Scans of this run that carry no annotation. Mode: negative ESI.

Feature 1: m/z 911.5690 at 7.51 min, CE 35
| m/e | height |
| ----- | ----- |
| 410.858 | 999 |
| 191.086 | 955 |
| 184.206 | 981 |
| 138.034 | 799 |
| 124.910 | 924 |
| 120.087 | 866 |
| 115.022 | 617 |
| 115.017 | 699 |
| 112.985 | 759 |
| 110.903 | 717 |
| 103.985 | 648 |

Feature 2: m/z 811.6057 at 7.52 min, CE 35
| m/e | height |
| ----- | ----- |
| 811.605 | 735 |
| 775.629 | 999 |
| 566.488 | 140 |
| 536.478 | 373 |
| 518.467 | 502 |
| 435.393 | 61 |
| 425.275 | 59 |
| 186.124 | 75 |
| 168.113 | 64 |
| 130.087 | 82 |

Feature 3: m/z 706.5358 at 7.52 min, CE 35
| m/e | height |
| ----- | ----- |
| 525.386 | 55 |
| 237.854 | 51 |
| 202.468 | 61 |
| 173.781 | 52 |
| 173.407 | 999 |
| 82.569 | 53 |

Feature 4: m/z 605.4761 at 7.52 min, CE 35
| m/e | height |
| ----- | ----- |
| 605.477 | 999 |
| 561.608 | 67 |
| 559.472 | 354 |
| 497.439 | 75 |
| 358.022 | 67 |
| 343.662 | 68 |
| 267.314 | 71 |
| 239.300 | 91 |
| 158.975 | 305 |
| 115.920 | 192 |
| 100.933 | 255 |

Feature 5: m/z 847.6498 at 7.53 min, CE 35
| m/e | height |
| ----- | ----- |
| 801.644 | 999 |
| 592.504 | 186 |
| 562.493 | 299 |
| 544.483 | 343 |
| 425.275 | 92 |
| 392.388 | 57 |
| 186.124 | 53 |
| 168.113 | 80 |
| 130.087 | 64 |

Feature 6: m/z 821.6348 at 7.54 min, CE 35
| m/e | height |
| ----- | ----- |
| 775.628 | 999 |
| 566.488 | 173 |
| 536.477 | 266 |
| 518.467 | 285 |
| 425.275 | 51 |
| 168.113 | 40 |
| 130.087 | 46 |

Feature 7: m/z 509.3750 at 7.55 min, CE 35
| m/e | height |
| ----- | ----- |
| 438.220 | 143 |
| 372.901 | 169 |
| 304.913 | 999 |
| 200.093 | 124 |
| 174.955 | 734 |
| 170.823 | 136 |
| 166.958 | 130 |
| 146.960 | 184 |
| 127.035 | 121 |
| 78.003 | 120 |

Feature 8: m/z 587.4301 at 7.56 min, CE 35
| m/e | height |
| ----- | ----- |
| 473.288 | 828 |
| 335.366 | 906 |
| 266.971 | 999 |
| 222.790 | 902 |
| 193.070 | 846 |
| 134.099 | 858 |
| 132.115 | 894 |
| 102.040 | 949 |

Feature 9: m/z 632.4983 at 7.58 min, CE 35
| m/e | height |
| ----- | ----- |
| 632.499 | 999 |
| 586.492 | 344 |
| 545.965 | 34 |
| 483.420 | 72 |
| 203.964 | 37 |

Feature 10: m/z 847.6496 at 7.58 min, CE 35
| m/e | height |
| ----- | ----- |
| 801.644 | 999 |
| 735.726 | 61 |
| 592.503 | 130 |
| 562.493 | 307 |
| 551.442 | 57 |
| 545.806 | 66 |
| 544.482 | 334 |
| 482.651 | 63 |
| 438.131 | 61 |
| 392.386 | 67 |
| 372.242 | 56 |
| 286.767 | 52 |
| 168.113 | 140 |
| 130.087 | 92 |

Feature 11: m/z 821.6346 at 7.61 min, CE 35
| m/e | height |
| ----- | ----- |
| 775.629 | 999 |
| 729.478 | 80 |
| 722.954 | 79 |
| 566.487 | 162 |
| 536.478 | 398 |
| 518.466 | 399 |
| 233.234 | 69 |
| 141.947 | 59 |
| 133.171 | 51 |
| 130.086 | 72 |
| 123.071 | 61 |
| 106.972 | 45 |
| 104.029 | 45 |

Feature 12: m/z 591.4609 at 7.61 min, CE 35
| m/e | height |
| ----- | ----- |
| 591.463 | 999 |
| 545.457 | 819 |
| 321.682 | 402 |
| 302.124 | 382 |
| 197.954 | 355 |
| 174.016 | 355 |
| 172.787 | 371 |
| 149.946 | 367 |
| 125.878 | 331 |
| 111.895 | 334 |
| 83.108 | 445 |

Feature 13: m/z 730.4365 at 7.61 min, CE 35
| m/e | height |
| ----- | ----- |
| 717.946 | 54 |
| 685.438 | 999 |
| 595.388 | 540 |
| 594.383 | 99 |
| 560.180 | 62 |
| 553.341 | 674 |
| 552.338 | 136 |
| 481.302 | 59 |
| 463.291 | 534 |
| 462.289 | 352 |
| 461.127 | 48 |
| 376.240 | 107 |
| 286.283 | 55 |
| 244.877 | 62 |
| 100.934 | 95 |
| 100.062 | 50 |
| 91.037 | 52 |

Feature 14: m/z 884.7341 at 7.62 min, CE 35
| m/e | height |
| ----- | ----- |
| 884.735 | 999 |
| 857.292 | 70 |
| 734.647 | 68 |
| 456.401 | 61 |
| 437.843 | 62 |
| 122.050 | 39 |
| 99.068 | 30 |
| 98.085 | 37 |
| 96.959 | 92 |

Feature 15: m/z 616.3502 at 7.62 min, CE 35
| m/e | height |
| ----- | ----- |
| 571.348 | 869 |
| 555.315 | 147 |
| 553.337 | 81 |
| 538.218 | 70 |
| 481.298 | 999 |
| 480.295 | 220 |
| 463.287 | 129 |
| 337.975 | 77 |
| 190.129 | 83 |

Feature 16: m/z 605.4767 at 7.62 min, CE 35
| m/e | height |
| ----- | ----- |
| 576.144 | 157 |
| 538.882 | 151 |
| 491.780 | 145 |
| 429.137 | 144 |
| 341.389 | 169 |
| 173.197 | 140 |
| 172.815 | 132 |
| 158.975 | 857 |
| 115.920 | 519 |
| 100.933 | 999 |

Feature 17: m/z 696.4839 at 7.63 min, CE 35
| m/e | height |
| ----- | ----- |
| 340.939 | 328 |
| 302.896 | 362 |
| 302.696 | 317 |
| 282.306 | 330 |
| 165.056 | 331 |
| 158.974 | 999 |
| 100.933 | 850 |

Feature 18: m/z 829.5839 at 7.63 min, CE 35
| m/e | height |
| ----- | ----- |
| 746.699 | 898 |
| 445.672 | 836 |
| 394.823 | 999 |
| 262.160 | 761 |
| 180.861 | 745 |
| 174.881 | 718 |
| 160.161 | 619 |
| 139.853 | 598 |
| 109.021 | 493 |

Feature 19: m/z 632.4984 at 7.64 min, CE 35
| m/e | height |
| ----- | ----- |
| 587.494 | 999 |
| 377.020 | 234 |
| 292.321 | 255 |
| 264.138 | 251 |
| 157.848 | 266 |
| 85.043 | 250 |
| 77.024 | 238 |

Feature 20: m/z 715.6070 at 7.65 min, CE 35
| m/e | height |
| ----- | ----- |
| 595.462 | 94 |
| 325.992 | 92 |
| 311.915 | 93 |
| 281.249 | 999 |
| 255.234 | 756 |
| 253.218 | 183 |
| 162.083 | 88 |
| 106.101 | 78 |

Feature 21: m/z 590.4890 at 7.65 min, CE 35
| m/e | height |
| ----- | ----- |
| 590.491 | 862 |
| 554.513 | 999 |
| 450.936 | 699 |
| 377.802 | 661 |
| 243.083 | 630 |
| 190.896 | 710 |

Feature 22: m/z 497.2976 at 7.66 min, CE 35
| m/e | height |
| ----- | ----- |
| 497.298 | 999 |
| 451.287 | 18 |
| 391.233 | 26 |
| 387.474 | 15 |
| 296.911 | 15 |
| 286.056 | 35 |
| 226.139 | 14 |
| 191.214 | 16 |
| 142.168 | 13 |
| 141.010 | 13 |
| 111.892 | 13 |
| 84.099 | 15 |
| 74.079 | 16 |

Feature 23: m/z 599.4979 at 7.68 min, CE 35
| m/e | height |
| ----- | ----- |
| 579.111 | 145 |
| 553.322 | 203 |
| 545.162 | 135 |
| 463.272 | 999 |
| 400.842 | 158 |
| 363.775 | 133 |
| 358.801 | 158 |
| 251.783 | 147 |
| 174.955 | 143 |
| 153.022 | 155 |
| 118.062 | 161 |

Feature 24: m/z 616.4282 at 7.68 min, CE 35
| m/e | height |
| ----- | ----- |
| 570.345 | 627 |
| 554.312 | 84 |
| 480.295 | 999 |
| 462.284 | 83 |
| 375.237 | 129 |
| 78.918 | 222 |

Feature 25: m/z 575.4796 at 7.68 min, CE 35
| m/e | height |
| ----- | ----- |
| 575.480 | 999 |
| 479.931 | 626 |
| 469.748 | 665 |
| 416.171 | 580 |
| 357.964 | 535 |
| 138.997 | 585 |
| 124.154 | 506 |
| 97.934 | 560 |

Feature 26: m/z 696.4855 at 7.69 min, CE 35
| m/e | height |
| ----- | ----- |
| 158.975 | 999 |
| 115.920 | 593 |
| 100.933 | 820 |

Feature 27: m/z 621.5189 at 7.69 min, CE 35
| m/e | height |
| ----- | ----- |
| 536.503 | 770 |
| 504.341 | 125 |
| 463.352 | 86 |
| 351.179 | 334 |
| 344.251 | 80 |
| 280.263 | 115 |
| 248.266 | 75 |
| 237.221 | 124 |
| 223.133 | 131 |
| 222.231 | 77 |
| 201.191 | 69 |
| 189.906 | 95 |
| 189.094 | 74 |
| 165.855 | 85 |
| 117.031 | 77 |
| 97.956 | 74 |
| 84.009 | 999 |
| 82.954 | 69 |

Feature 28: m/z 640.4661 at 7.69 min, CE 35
| m/e | height |
| ----- | ----- |
| 594.543 | 496 |
| 365.243 | 361 |
| 115.079 | 420 |
| 102.956 | 999 |
| 100.971 | 346 |
| 86.100 | 321 |

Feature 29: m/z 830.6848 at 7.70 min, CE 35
| m/e | height |
| ----- | ----- |
| 770.568 | 999 |
| 736.981 | 146 |
| 473.852 | 148 |
| 395.069 | 143 |
| 344.298 | 136 |
| 335.191 | 168 |
| 294.206 | 124 |
| 293.175 | 794 |
| 281.247 | 741 |
| 236.104 | 861 |
| 221.153 | 765 |
| 191.199 | 130 |
| 140.818 | 108 |
| 123.138 | 98 |
| 103.987 | 86 |
| 101.927 | 82 |
| 101.875 | 89 |
| 101.094 | 82 |

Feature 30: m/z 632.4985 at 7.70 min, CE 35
| m/e | height |
| ----- | ----- |
| 622.508 | 116 |
| 598.539 | 116 |
| 533.788 | 114 |
| 413.915 | 107 |
| 318.364 | 94 |
| 220.894 | 107 |
| 100.095 | 96 |
| 96.969 | 380 |
| 96.960 | 999 |
| 87.909 | 95 |

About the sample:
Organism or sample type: Homo sapiens
Instrument: Obitrap ID-X Tribrid
Study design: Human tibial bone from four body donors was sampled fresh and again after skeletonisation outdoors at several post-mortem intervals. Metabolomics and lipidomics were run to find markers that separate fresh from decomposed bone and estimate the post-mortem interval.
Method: HILIC, negative ESI, metabolomics
Time: 834 days post-mortem
Material: tibial bone
Clinical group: deceased body donor
Decomposition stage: Skeletonised
Study: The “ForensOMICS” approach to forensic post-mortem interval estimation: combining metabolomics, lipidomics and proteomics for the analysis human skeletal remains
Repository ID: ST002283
